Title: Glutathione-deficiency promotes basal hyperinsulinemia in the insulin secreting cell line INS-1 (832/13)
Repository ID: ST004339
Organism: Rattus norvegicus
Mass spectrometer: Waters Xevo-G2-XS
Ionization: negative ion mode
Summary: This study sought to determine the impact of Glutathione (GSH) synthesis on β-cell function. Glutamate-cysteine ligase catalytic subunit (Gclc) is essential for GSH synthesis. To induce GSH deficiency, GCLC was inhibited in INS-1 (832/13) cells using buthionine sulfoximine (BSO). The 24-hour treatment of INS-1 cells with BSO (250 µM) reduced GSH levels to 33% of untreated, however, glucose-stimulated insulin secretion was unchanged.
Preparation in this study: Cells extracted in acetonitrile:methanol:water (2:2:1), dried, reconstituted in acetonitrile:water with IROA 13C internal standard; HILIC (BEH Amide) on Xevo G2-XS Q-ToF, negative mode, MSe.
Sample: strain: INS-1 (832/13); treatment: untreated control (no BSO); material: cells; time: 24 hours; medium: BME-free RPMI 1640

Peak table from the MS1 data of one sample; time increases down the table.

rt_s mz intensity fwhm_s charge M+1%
481 609.186 5.1e3 3 - -
482 1071.990 5.1e3 2 2 126
482 449.319 5.7e4 1 - -
482 369.094 4.0e4 2 1 13
482 449.492 1.7e4 1 - -
482 725.175 9.3e3 3 1 39
482 345.093 9.0e3 2 - -
482 533.167 6.1e3 3 - -
482 341.079 5.8e3 3 2 31
482 386.094 6.5e4 2 2 31
482 773.478 4.4e4 2 - -
482 653.155 2.3e4 2 1 28
482 711.197 1.9e4 3 1 32
482 326.073 1.8e4 2 2 24
482 783.213 1.4e4 2 1 31
482 729.210 1.3e4 2 1 38
482 773.705 9.7e3 2 - -
482 795.182 7.8e3 3 1 35
482 595.177 7.3e3 2 1 33
482 755.184 6.8e3 3 - -
482 364.099 6.2e3 1 - -
483 254.990 2.2e4 3 - -
483 328.923 1.9e4 3 - -
483 781.186 8.5e3 6 1 41
483 346.932 5.7e3 2 - -
483 727.156 4.8e3 3 - -
483 442.015 4.5e4 2 1 11
483 975.303 2.6e4 2 1 36
483 706.291 2.1e4 2 2 68
483 543.962 1.4e4 2 1 14
483 519.966 1.4e4 3 - -
483 96.967 8.2e3 15 - -
483 957.287 5.8e3 2 1 49
483 522.213 5.8e3 2 - -
483 537.977 5.1e3 3 - -
483 271.471 4.6e3 2 - -
483 606.075 1.9e4 12 1 21
483 935.251 1.0e4 4 1 35
483 1148.428 5.3e3 2 2 73
483 905.240 5.2e3 2 1 37
484 765.099 5.8e3 2 2 109
484 338.988 2.5e4 4 1 6
484 435.124 6.0e3 15 - -
484 812.210 5.1e3 2 1 41
484 479.962 2.9e4 3 - -
484 616.108 1.2e4 3 2 44
484 478.976 9.8e3 3 - -
485 176.935 2.4e4 4 - -
485 445.085 1.1e4 3 - -
485 314.906 7.5e3 3 - -
485 1129.157 5.9e3 3 3 148
485 1125.156 5.7e3 2 3 165
485 446.072 5.3e3 3 - -
485 480.089 5.3e3 2 - -
485 472.038 4.6e3 3 - -
485 432.056 5.3e3 3 - -
486 1179.510 5.3e3 2 - -
486 1179.844 5.1e3 2 - -
486 398.823 2.5e4 2 - -
486 318.857 1.2e4 2 - -
486 198.909 6.9e3 2 - -
486 236.901 5.0e3 3 - -
486 535.961 4.9e3 2 - -
487 984.301 9.7e3 2 1 47
489 294.883 5.6e3 4 - -
489 248.973 6.2e3 11 - -
489 1137.353 4.7e4 2 1 40
490 556.164 7.7e3 2 2 66
490 1113.344 6.9e3 2 1 49
490 609.205 1.6e4 2 2 49
490 159.112 1.0e4 3 - -
491 552.003 8.2e3 4 - -
491 690.233 1.1e4 2 2 60
492 478.788 7.4e3 2 - -
492 1118.725 1.9e4 3 - -
492 1197.057 1.0e4 2 - -
492 1199.266 7.9e3 2 - -
492 1119.183 5.8e3 2 - -
492 1121.321 5.7e3 3 - -
492 1048.363 3.9e4 2 - -
492 1048.485 3.5e4 2 - -
492 1048.615 2.5e4 3 - -
492 1198.841 1.7e4 3 - -
492 882.671 1.3e4 2 - -
492 882.564 1.2e4 2 - -
492 988.863 1.2e4 2 - -
492 932.043 1.0e4 2 - -
492 1117.184 1.0e4 3 - -
492 1197.202 9.7e3 2 - -
492 985.516 7.5e3 2 - -
492 838.434 7.4e3 2 - -
492 1197.341 6.8e3 2 - -
492 1049.420 6.8e3 3 - -
492 1049.982 6.3e3 2 - -
492 996.286 6.3e3 3 - -
492 1051.110 6.1e3 3 1 83
492 1123.650 5.9e3 1 - -
492 986.103 4.8e3 3 - -
493 1118.318 5.6e4 2 - -
493 1198.481 5.0e4 3 - -
493 1198.624 4.0e4 2 - -
493 986.690 2.8e4 2 - -
493 217.001 1.7e4 2 - -
493 931.706 1.6e4 3 - -
493 1199.698 1.4e4 3 - -
493 1129.186 1.4e4 2 - -
493 1196.909 1.2e4 2 - -
493 1119.850 1.2e4 2 1 84
493 1117.379 8.9e3 3 - -
493 1058.552 8.4e3 3 - -
493 987.809 8.2e3 2 - -
493 985.697 7.2e3 2 - -
493 934.147 5.4e3 3 - -
493 1129.525 5.4e3 3 - -
493 1122.185 5.2e3 3 - -
493 931.932 1.7e4 2 - -
493 1199.910 1.6e4 3 - -
493 1048.732 1.3e4 3 - -
493 1058.678 7.9e3 3 - -
493 1048.867 7.4e3 3 - -
493 1058.804 5.2e3 2 - -
493 996.400 4.7e3 2 - -
494 255.232 6.3e3 17 1 21
495 1128.328 6.4e3 3 - -
495 929.303 4.7e3 3 1 38
496 302.053 1.2e4 18 - -
496 320.061 6.1e3 17 1 33
497 111.008 4.8e4 27 - -
498 425.080 1.1e4 26 - -
498 477.188 7.4e3 31 - -
498 248.973 6.4e3 33 - -
499 610.113 5.6e3 11 - -
499 372.857 5.1e3 21 - -
499 387.046 1.3e4 26 - -
500 234.914 3.9e4 24 - -
500 280.101 6.3e3 5 - -
501 294.879 1.1e4 7 1 17
501 312.890 8.3e3 20 1 16
501 252.924 4.8e3 23 - -
502 174.949 2.3e4 84 - -
504 294.879 1.0e4 12 - -
505 134.864 9.5e3 3 - -
505 132.866 8.5e3 3 - -
507 343.994 9.5e3 17 1 18
507 280.101 6.3e3 3 - -
509 238.891 4.6e3 10 - -
510 132.029 8.2e3 57 - -
514 308.099 2.4e4 76 - -
518 237.090 4.2e4 79 - -
519 449.159 5.7e3 73 - -
520 469.203 6.2e3 55 - -
522 309.102 5.3e3 95 1 29
524 280.105 9.0e3 23 1 15
526 265.149 4.9e3 2 - -
527 683.266 5.0e3 7 - -
529 286.910 5.2e3 3 - -
529 307.114 1.1e4 45 - -
529 280.101 8.0e3 3 - -
532 265.149 4.6e3 3 - -
533 232.922 4.5e4 2 - -
535 280.105 7.9e3 11 - -
535 273.889 5.0e3 15 - -
536 280.101 6.9e3 3 - -
538 233.926 6.6e3 3 - -
539 234.914 2.1e4 4 1 9
539 286.914 6.5e3 7 - -
540 265.146 5.1e3 12 - -
544 274.879 7.9e3 7 - -
544 286.910 6.9e3 4 - -
544 280.101 7.2e3 7 - -
547 265.149 4.9e3 2 - -
549 286.914 7.1e3 7 - -
549 265.146 4.8e3 3 - -
549 233.923 8.9e3 28 - -
551 221.031 4.9e3 20 - -
551 274.883 9.0e3 13 - -
552 398.118 4.7e3 19 1 26
553 274.879 9.2e3 4 - -
554 221.028 5.2e3 6 - -
554 265.149 5.1e3 5 - -
554 280.105 6.8e3 4 - -
557 273.892 5.1e3 3 - -
557 286.914 8.4e3 8 - -
557 177.902 5.3e3 70 - -
558 221.028 5.2e3 4 - -
558 155.946 6.7e3 62 - -
558 265.146 5.5e3 11 - -
559 234.917 2.0e4 37 - -
559 197.994 5.8e3 64 - -
560 265.149 5.0e3 3 - -
561 274.883 9.9e3 6 - -
562 166.982 4.7e3 77 - -
562 286.910 7.9e3 5 - -
563 286.914 7.8e3 5 - -
565 194.905 1.7e4 63 - -
566 286.910 7.9e3 2 - -
567 280.105 5.8e3 4 1 18
568 221.031 5.3e3 9 - -
568 280.101 5.8e3 8 - -
568 398.121 4.7e3 7 - -
